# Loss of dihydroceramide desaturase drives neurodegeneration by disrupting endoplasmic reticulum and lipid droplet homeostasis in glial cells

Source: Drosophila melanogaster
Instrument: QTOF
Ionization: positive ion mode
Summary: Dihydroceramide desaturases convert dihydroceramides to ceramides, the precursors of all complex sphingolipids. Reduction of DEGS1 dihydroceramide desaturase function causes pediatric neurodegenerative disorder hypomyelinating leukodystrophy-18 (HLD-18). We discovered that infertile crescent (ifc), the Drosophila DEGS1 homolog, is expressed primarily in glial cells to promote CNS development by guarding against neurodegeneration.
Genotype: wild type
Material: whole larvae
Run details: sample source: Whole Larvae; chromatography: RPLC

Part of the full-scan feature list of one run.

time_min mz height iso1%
17.12 964.532 2.5e3 -
17.12 896.543 1.9e3 -
17.12 853.558 1.7e3 -
17.13 918.541 1.1e4 -
17.13 868.545 7.0e3 -
17.13 912.525 1.7e3 -
17.13 1318.061 2.1e3 89
17.15 570.472 8.6e3 41
17.15 637.623 4.3e3 -
17.16 574.459 3.4e3 -
17.16 575.431 3.3e3 -
17.16 1175.364 2.7e3 114
17.16 591.402 2.2e3 38
17.16 580.541 1.8e3 -
17.17 623.608 2.6e3 54
17.18 1568.159 1.7e3 110
17.18 795.576 1.0e4 98
17.18 1189.376 3.0e3 49
17.18 785.086 2.9e3 24
17.19 1188.371 3.3e3 112
17.19 1189.877 1.7e3 85
17.19 960.531 1.6e3 81
17.19 1546.174 1.5e3 93
17.20 996.569 2.7e3 48
17.21 945.560 5.0e3 31
17.21 869.547 2.4e3 -
17.21 909.533 2.3e3 52
17.21 990.547 2.1e3 80
17.21 906.549 1.9e3 83
17.22 748.583 6.1e3 52
17.22 1201.380 5.5e3 165
17.22 915.702 4.4e3 58
17.22 1594.174 3.7e3 129
17.22 892.543 2.9e3 -
17.22 846.659 2.8e3 -
17.22 928.534 2.3e3 62
17.22 1594.676 1.8e3 262
17.22 854.575 1.8e3 68
17.22 1040.818 1.5e3 64
17.23 866.541 1.0e4 -
17.23 797.591 5.6e3 93
17.23 1012.543 1.9e3 -
17.23 1007.528 1.5e3 49
17.23 944.557 9.0e3 -
17.23 1572.191 3.6e3 88
17.23 870.551 2.1e3 72
17.23 700.528 1.7e3 54
17.24 984.545 2.1e3 55
17.25 798.601 4.4e3 55
17.25 1006.526 2.1e3 -
17.26 495.441 8.0e3 32
17.27 637.479 1.8e3 44
17.27 819.540 1.6e3 -
17.28 285.243 6.1e3 24
17.28 596.488 3.0e3 -
17.28 1047.877 1.0e4 72
17.28 603.422 2.0e3 39
17.29 803.564 8.4e3 51
17.29 614.571 2.5e3 -
17.31 601.444 2.2e3 49
17.32 812.549 1.9e3 -
17.33 790.560 5.3e3 52
17.33 640.551 1.8e3 -
17.34 317.241 3.3e3 -
17.34 225.209 3.1e3 -
17.34 654.567 2.7e3 44
17.35 575.428 1.0e4 50
17.35 591.402 7.5e3 40
17.35 239.225 5.6e3 21
17.36 613.423 3.2e3 44
17.36 629.396 2.4e3 56
17.36 425.214 1.6e3 -
17.38 549.413 1.6e3 -
17.39 608.467 4.0e3 40
17.40 847.478 1.7e3 -
17.41 629.433 1.5e3 45
17.42 1099.908 6.1e3 70
17.42 626.574 2.5e3 33
17.42 123.089 1.8e3 -
17.42 831.493 1.7e3 -
17.43 521.456 9.1e3 38
17.43 796.582 8.6e3 55
17.43 763.505 8.1e3 -
17.43 640.587 5.8e3 47
17.43 539.467 2.5e3 54
17.43 778.476 2.1e3 52
17.43 834.598 2.1e3 56
17.43 916.482 1.5e3 -
17.43 311.258 6.4e3 -
17.43 285.243 5.9e3 24
17.43 996.791 2.9e3 52
17.43 612.556 1.5e3 -
17.44 1503.019 2.2e3 -
17.44 786.514 2.1e3 59
17.44 802.490 1.8e3 55
17.44 123.086 1.6e3 -
17.45 812.616 1.1e4 59
17.45 1436.068 8.9e3 89
17.45 1458.050 7.7e3 111
17.45 757.497 6.0e3 -
17.45 756.548 2.6e3 -
17.45 1480.533 2.4e3 200
17.45 1458.549 2.3e3 60
17.46 577.519 1.0e4 42
17.46 805.642 8.6e3 49
17.46 1480.031 4.6e3 103
17.46 764.509 2.4e3 -
17.46 791.625 2.1e3 56
17.46 697.654 1.9e3 -
17.46 763.583 1.9e3 -
17.47 1121.268 1.7e3 136
17.47 808.496 1.7e3 -
17.47 1469.038 1.6e3 147
17.47 596.489 3.7e3 34
17.48 830.489 3.4e3 -
17.48 758.498 2.6e3 -
17.48 1502.014 2.3e3 -
17.48 824.471 1.8e3 -
17.49 711.541 6.9e3 41
17.49 696.650 3.6e3 -
17.51 898.476 1.6e3 -
17.52 123.090 1.6e3 -
17.54 558.474 5.2e3 40
17.54 751.585 2.2e3 -
17.54 1484.064 1.4e3 83
17.55 1462.081 1.5e3 87
17.56 565.482 2.1e3 -
17.56 652.586 2.1e3 52
17.56 850.488 1.5e3 -
17.57 667.626 3.6e3 -
17.57 609.520 2.3e3 -
17.57 311.258 1.1e4 32
17.57 547.472 8.1e3 36
17.57 666.603 7.0e3 -
17.57 1510.080 4.8e3 101
17.57 857.508 1.9e3 36
17.57 1171.784 1.4e3 79
17.58 603.531 7.4e3 40
17.58 831.658 7.3e3 63
17.58 1488.099 4.7e3 114
17.58 1532.564 1.9e3 198
17.58 817.641 1.7e3 62
17.58 1151.939 1.6e3 89
17.58 1543.555 1.5e3 65
17.59 1532.061 3.1e3 121
17.59 756.551 2.1e3 -
17.59 1554.045 1.9e3 100
17.59 624.558 1.8e3 -
17.59 625.585 1.6e3 -
17.60 939.821 6.1e3 67
17.60 856.505 3.6e3 -
17.60 590.475 1.6e3 -
17.60 506.420 1.4e3 -
17.61 765.553 3.6e3 -
17.61 804.491 3.1e3 43
17.61 812.533 1.5e3 -
17.62 802.608 2.1e3 -
17.62 562.515 6.1e3 41
17.63 602.512 7.9e3 -
17.63 618.486 2.0e3 44
17.63 983.859 2.0e3 73
17.63 924.491 1.9e3 -
17.63 873.494 1.8e3 59
17.63 397.380 1.7e3 -
17.64 961.803 6.6e3 66
17.64 997.874 2.0e3 87
17.64 605.315 1.9e3 -
17.65 549.447 2.1e3 -
17.66 952.766 4.3e3 52
17.67 337.274 1.4e3 -
17.67 750.582 4.1e3 -
17.67 285.243 1.5e3 -
17.68 582.554 6.4e3 -
17.68 123.090 1.9e3 -
17.69 1124.977 2.8e3 76
17.70 596.572 7.6e3 42
17.70 999.288 4.5e3 92
17.70 801.619 2.1e3 48
17.71 625.624 9.6e3 47
17.71 611.608 2.0e3 46
17.72 998.288 4.4e3 -
17.72 1098.013 3.2e3 80
17.72 800.616 2.8e3 -
17.74 1135.718 1.6e3 76
17.75 728.559 6.5e3 47
17.79 573.491 2.0e3 38
17.79 575.466 1.9e3 -
17.80 337.274 1.5e3 -
17.81 692.618 1.8e3 -
17.81 591.439 1.5e3 -
17.82 220.935 1.7e3 -
17.88 586.516 1.9e3 59
17.89 425.214 2.0e3 -
17.90 908.739 5.0e3 71
17.90 792.598 1.7e3 58
17.91 569.569 1.7e3 -
17.95 568.566 2.8e3 -
17.97 792.625 1.4e3 -
17.99 575.467 1.8e3 46
18.02 634.540 4.0e3 43
